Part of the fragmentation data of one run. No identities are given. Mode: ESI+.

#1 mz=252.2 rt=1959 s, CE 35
strong (>30%): 207.1
medium (5-30%): 211.1 208.0 175.0

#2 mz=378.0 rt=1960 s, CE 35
strong (>30%): 309.9
medium (5-30%): 311.0 309.1
weak (<5%): 307.9

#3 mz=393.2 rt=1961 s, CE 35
strong (>30%): 375.1 374.4 356.9 248.9
medium (5-30%): 339.0 285.2 280.1 279.1 260.9 231.0 167.0 150.1 149.2 127.0

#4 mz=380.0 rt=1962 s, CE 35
strong (>30%): 311.9 310.9
medium (5-30%): 313.0 309.9

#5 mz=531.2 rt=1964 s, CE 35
strong (>30%): 512.9
medium (5-30%): 514.1 498.2 495.0 487.1 486.0 483.0 457.2 443.0 431.0 354.9 337.2 245.1 215.2

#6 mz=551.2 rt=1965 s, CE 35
strong (>30%): 533.1 532.1 505.0 504.0 377.1 191.1
medium (5-30%): 535.2 514.9 506.0 503.2 419.2 324.1 322.1 193.0

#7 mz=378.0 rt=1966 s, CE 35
strong (>30%): 310.0
medium (5-30%): 311.1 309.2 308.0

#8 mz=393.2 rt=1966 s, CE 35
strong (>30%): 375.1 374.4 356.9 350.1 348.1 309.8 304.1 280.0 249.0 150.0 149.0
medium (5-30%): 339.1 261.7 167.1

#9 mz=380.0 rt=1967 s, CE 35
strong (>30%): 311.9 310.9
medium (5-30%): 312.9 309.9

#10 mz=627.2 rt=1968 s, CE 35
strong (>30%): 303.1
medium (5-30%): 464.9

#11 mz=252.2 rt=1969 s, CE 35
strong (>30%): 207.1
medium (5-30%): 211.0 208.1 175.1

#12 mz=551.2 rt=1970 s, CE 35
strong (>30%): 533.1 532.1 514.7 505.9 505.0 504.0 377.2 324.1 191.2
medium (5-30%): 531.5 389.2 388.1 267.0 193.1

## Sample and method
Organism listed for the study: Lotus japonicus
Instrument: LTQ-FT (Thermo Fisher Scientific)
This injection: tissue: stem; ecotype: B-129; organism: Lotus japonicus
Project: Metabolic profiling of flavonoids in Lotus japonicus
